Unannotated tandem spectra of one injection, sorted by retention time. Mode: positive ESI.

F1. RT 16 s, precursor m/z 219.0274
Large (over 15%)	98.976	101.062	110.013	135.082	141.089	143.993	159.066	165.095	191.042	200.042	203.052	209.050	217.107	219.030

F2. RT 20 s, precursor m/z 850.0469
Large (over 15%)	245.937	807.999	808.993	850.047
Small (up to 15%)	227.926	299.929	317.938	319.939	431.942	563.974	564.961	675.965	779.880	810.040

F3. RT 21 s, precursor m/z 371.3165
Large (over 15%)	111.046	113.131	129.057	147.068	158.976	174.971	191.024	195.957	204.981	233.042	265.000	297.007	355.074
Small (up to 15%)	176.909

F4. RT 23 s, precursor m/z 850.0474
Large (over 15%)	808.000	808.998	850.043
Small (up to 15%)	162.962	207.931	236.958	299.933	369.877	452.936	543.961	675.980	758.669	804.888	808.250

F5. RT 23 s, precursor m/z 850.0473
Large (over 15%)	808.003	809.004	850.043
Small (up to 15%)	167.943	173.995	182.974	203.054	227.927	245.935	299.920	337.793	563.959	619.609	810.015

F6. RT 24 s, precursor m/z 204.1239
Large (over 15%)	85.030	204.126
Small (up to 15%)	84.040	84.961	131.001	142.049	145.051	146.973	156.956	156.986	169.068	181.991	187.031	193.004

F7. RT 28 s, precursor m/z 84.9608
Large (over 15%)	84.961
Small (up to 15%)	84.015

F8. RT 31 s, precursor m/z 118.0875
Large (over 15%)	118.087
Small (up to 15%)	83.914	89.935	90.948	92.016	93.021	98.017	99.044	101.021

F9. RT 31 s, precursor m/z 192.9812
Large (over 15%)	86.096	89.061	107.962	123.967	136.060	146.962	149.016	151.950	163.937	164.946	164.985	169.962	174.988	192.980

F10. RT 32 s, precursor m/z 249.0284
Large (over 15%)	149.013	156.984	163.113	174.992	187.034	193.003	206.978	249.032
Small (up to 15%)	138.967	154.078	176.992	206.012	208.928	208.971

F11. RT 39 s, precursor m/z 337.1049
Large (over 15%)	201.129	337.106
Small (up to 15%)	146.999	168.995	169.966	181.085	194.012	227.179	265.085	289.888	307.980	309.902	318.848	325.934

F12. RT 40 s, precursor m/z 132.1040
Large (over 15%)	84.960	86.098	132.104
Small (up to 15%)	77.009	85.947	86.941	87.101	93.022	111.021	113.969	116.074	117.938	122.040

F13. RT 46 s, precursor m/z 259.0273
Large (over 15%)	103.079	131.002	149.014	165.010	185.996	186.990	202.917
Small (up to 15%)	157.000	158.932	163.152	166.991	171.038	184.948	236.027

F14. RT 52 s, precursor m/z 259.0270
Large (over 15%)	131.000	147.081	149.009	171.028	174.007	184.989	186.985	200.997	223.054	239.947	250.896	257.245	257.263
Small (up to 15%)	203.005

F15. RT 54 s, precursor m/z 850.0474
Large (over 15%)	808.004	850.048
Small (up to 15%)	164.964	167.039	205.928	319.928	349.980	352.869	431.944	543.958	601.953	675.979	808.250	808.998

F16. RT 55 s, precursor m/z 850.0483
Large (over 15%)	808.004
Small (up to 15%)	153.986	195.993	228.908	320.910	357.947	359.942	652.346	655.969	675.969	807.782	809.025	811.033	850.040

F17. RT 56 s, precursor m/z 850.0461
Large (over 15%)	808.002	850.045
Small (up to 15%)	151.947	152.999	245.938	250.913	254.964	319.305	319.929	374.916	510.740	675.975	688.714	809.003

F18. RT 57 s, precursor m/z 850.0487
Large (over 15%)	248.920	808.000	809.015	850.049
Small (up to 15%)	174.944	225.930	227.927	245.941	251.033	359.945	400.956	459.913	614.284	675.978

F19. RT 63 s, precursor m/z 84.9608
Large (over 15%)	84.961
Small (up to 15%)	84.831	85.033

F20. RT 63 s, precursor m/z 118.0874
Large (over 15%)	118.088
Small (up to 15%)	84.960	90.951	91.055	92.965	93.019	100.078	100.932	107.949

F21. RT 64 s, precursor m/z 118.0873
Large (over 15%)	118.087
Small (up to 15%)	89.941	90.905	90.952	91.057	93.019	100.069	112.010	116.004

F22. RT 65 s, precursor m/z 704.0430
Large (over 15%)	644.008	645.006
Small (up to 15%)	86.098	131.003	374.954	384.881	393.846	419.918	451.856	490.899	643.037	646.016	683.628	701.975

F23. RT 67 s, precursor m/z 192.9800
Large (over 15%)	84.962	118.944	128.989	130.962	135.047	146.939	148.989	151.950	164.984	165.990	166.986	168.962	178.966	192.981

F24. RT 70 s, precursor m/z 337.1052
Large (over 15%)	223.062	226.947	231.084	263.006	310.945	337.107
Small (up to 15%)	229.878	238.109	245.059	257.251	277.219	279.150	300.178	307.945

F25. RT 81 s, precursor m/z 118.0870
Large (over 15%)	118.087
Small (up to 15%)	85.946	90.948	101.938	105.041	108.957

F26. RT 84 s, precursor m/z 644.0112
Large (over 15%)	644.014
Small (up to 15%)	203.023	232.876	295.803	329.944	347.892	364.988	374.931	398.783	478.793	481.255	501.748	563.231	582.098

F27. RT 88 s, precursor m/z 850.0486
Large (over 15%)	807.993	809.011	850.047
Small (up to 15%)	153.985	317.934	320.952	338.857	351.961	451.958	454.975	460.751	523.912	675.987	812.844

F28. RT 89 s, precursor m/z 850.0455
Large (over 15%)	299.927	808.000	809.005	850.050
Small (up to 15%)	181.052	227.927	228.909	340.925	563.962	675.987	680.822	780.660	802.589	807.918

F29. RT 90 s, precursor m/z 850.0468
Large (over 15%)	808.003
Small (up to 15%)	175.991	241.953	256.965	317.936	359.951	451.949	475.302	530.836	655.981	662.742	675.997	809.001	850.039

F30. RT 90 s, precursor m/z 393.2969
Large (over 15%)	195.022	311.162	357.999	393.294
Small (up to 15%)	103.037	178.998	193.841	239.057	250.943	262.777	264.873	322.938	324.997	373.934

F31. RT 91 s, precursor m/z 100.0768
Large (over 15%)	100.077
Small (up to 15%)	79.020

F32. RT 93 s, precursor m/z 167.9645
Large (over 15%)	84.961	105.963	108.941	114.022	125.987	130.965	131.002	148.809	149.952	152.028	167.968
Small (up to 15%)	107.964	143.997	149.021

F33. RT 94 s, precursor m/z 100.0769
Large (over 15%)	100.076
Small (up to 15%)	83.086	84.089	88.023

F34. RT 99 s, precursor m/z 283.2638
Large (over 15%)	102.948	129.080	131.003	153.044	180.090	209.029	223.970	238.014	247.231	248.245	249.088	283.263
Small (up to 15%)	209.981	252.895

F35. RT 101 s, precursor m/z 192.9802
Large (over 15%)	118.943	146.971	151.952	164.986	166.990	169.959	192.983
Small (up to 15%)	100.944	107.963	128.987	132.904	145.933	148.974	164.947

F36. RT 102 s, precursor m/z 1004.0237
Large (over 15%)	943.987	944.999
Small (up to 15%)	248.030	346.869	349.008	376.960	393.914	402.824	416.740	541.972	558.108	703.203	801.744	883.667

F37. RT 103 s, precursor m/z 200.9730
Large (over 15%)	200.976
Small (up to 15%)	81.072	83.952	106.943	109.959	128.951	131.982	135.946	144.952	156.984	159.947	170.931	170.976	182.976

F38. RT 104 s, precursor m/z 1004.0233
Large (over 15%)	943.991	944.982
Small (up to 15%)	84.964	318.852	371.858	527.955	540.646	644.677	666.215	696.777	758.183	832.113	944.584	945.989

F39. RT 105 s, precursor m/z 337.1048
Large (over 15%)	168.985	191.911	231.002	337.102
Small (up to 15%)	136.927	152.011	164.984	181.871	195.063	227.001	240.992	275.082	307.116	335.177

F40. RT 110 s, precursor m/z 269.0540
Large (over 15%)	97.102	103.037	149.012	177.008	193.092	195.022	195.140	251.975	252.993
Small (up to 15%)	131.004	149.130	196.901	223.048	240.054

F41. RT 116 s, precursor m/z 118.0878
Large (over 15%)	118.088
Small (up to 15%)	100.113	101.062

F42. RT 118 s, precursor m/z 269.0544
Large (over 15%)	81.066	149.010	177.011	185.927	195.022	209.072	209.118	245.036
Small (up to 15%)	112.072	119.085	125.135	173.992	179.179	185.021

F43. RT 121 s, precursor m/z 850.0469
Large (over 15%)	808.004	809.003	850.054
Small (up to 15%)	164.963	167.939	175.988	213.969	247.933	299.923	357.950	461.937	563.989	675.974	810.003

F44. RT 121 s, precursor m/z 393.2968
Large (over 15%)	180.998	193.068	221.935	393.293
Small (up to 15%)	131.004	189.006	192.979	232.914	243.068	268.988	306.159	309.141	319.917	347.962

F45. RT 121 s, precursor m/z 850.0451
Large (over 15%)	807.997	808.985	850.047
Small (up to 15%)	164.958	227.928	236.957	246.920	299.928	410.989	497.294	570.885	675.981	676.254	790.963

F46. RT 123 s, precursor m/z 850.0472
Large (over 15%)	808.001	850.047
Small (up to 15%)	175.991	204.940	248.911	297.935	350.203	451.960	460.983	530.780	665.201	715.211	744.891	809.006

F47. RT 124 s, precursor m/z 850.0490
Large (over 15%)	807.999	808.995
Small (up to 15%)	144.026	162.970	166.029	183.954	217.899	227.932	245.943	339.940	366.729	636.724	646.383	675.978

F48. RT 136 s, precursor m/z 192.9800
Large (over 15%)	84.960	107.960	135.043	148.976	151.951	164.985	169.962	181.950	192.978
Small (up to 15%)	102.949	107.009	112.029	146.980	178.973

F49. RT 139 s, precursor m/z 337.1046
Large (over 15%)	164.987	244.946	337.104
Small (up to 15%)	123.964	154.998	224.992	253.893	263.005	280.050	280.122	283.127	287.931	306.914	316.880

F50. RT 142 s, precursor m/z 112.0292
Large (over 15%)	75.013	93.021	99.021	112.031
Small (up to 15%)	80.991	93.045	98.974	99.947	106.031	108.028

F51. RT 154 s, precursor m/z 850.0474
Large (over 15%)	175.988	248.921	319.939	675.977	807.998	809.013	850.058
Small (up to 15%)	182.969	227.092	246.921	299.941	359.956	563.999	677.753

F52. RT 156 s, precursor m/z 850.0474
Large (over 15%)	563.968	807.999	809.005	850.040
Small (up to 15%)	161.997	175.990	212.918	245.937	425.795	457.795	471.951	564.031	597.203	675.985

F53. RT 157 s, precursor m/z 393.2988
Large (over 15%)	393.296
Small (up to 15%)	136.933	159.101	159.925	165.996	177.006	265.007	293.941	302.866	315.865	343.359	352.182	356.817	357.204

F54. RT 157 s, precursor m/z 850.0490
Large (over 15%)	808.004	850.050
Small (up to 15%)	131.049	229.037	232.918	245.943	247.014	399.346	543.958	675.986	679.223	693.981	699.717	809.004

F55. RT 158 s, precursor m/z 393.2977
Large (over 15%)	393.296
Small (up to 15%)	157.922	178.137	210.910	232.929	248.899	257.102	266.083	274.893	330.177	333.015	335.313	359.094	371.180

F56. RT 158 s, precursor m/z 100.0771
Large (over 15%)	100.076
Small (up to 15%)	90.949

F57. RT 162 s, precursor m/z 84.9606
Large (over 15%)	84.961

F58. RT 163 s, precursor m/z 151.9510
Large (over 15%)	106.992	107.960	125.003	132.972	134.986
Small (up to 15%)	92.901	92.951	93.073	104.026	107.052	133.942	134.949	138.016	146.945

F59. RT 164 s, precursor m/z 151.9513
Large (over 15%)	97.011	107.960	125.002
Small (up to 15%)	84.948	86.956	108.960	123.967	128.018	128.942	133.856	134.984	143.980	146.030	149.021

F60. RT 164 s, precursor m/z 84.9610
Large (over 15%)	84.961
Small (up to 15%)	84.014

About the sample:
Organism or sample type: Mus musculus
Instrument: maXis 4G
Run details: setting: germ-free; material: portal vein blood plasma; extract: methanol; dose: 10x dilution
Data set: GF vs SPF murine portal peripheral blood
Keywords: blood, mouse, bile acids, portal, peripheral, SPF
Repository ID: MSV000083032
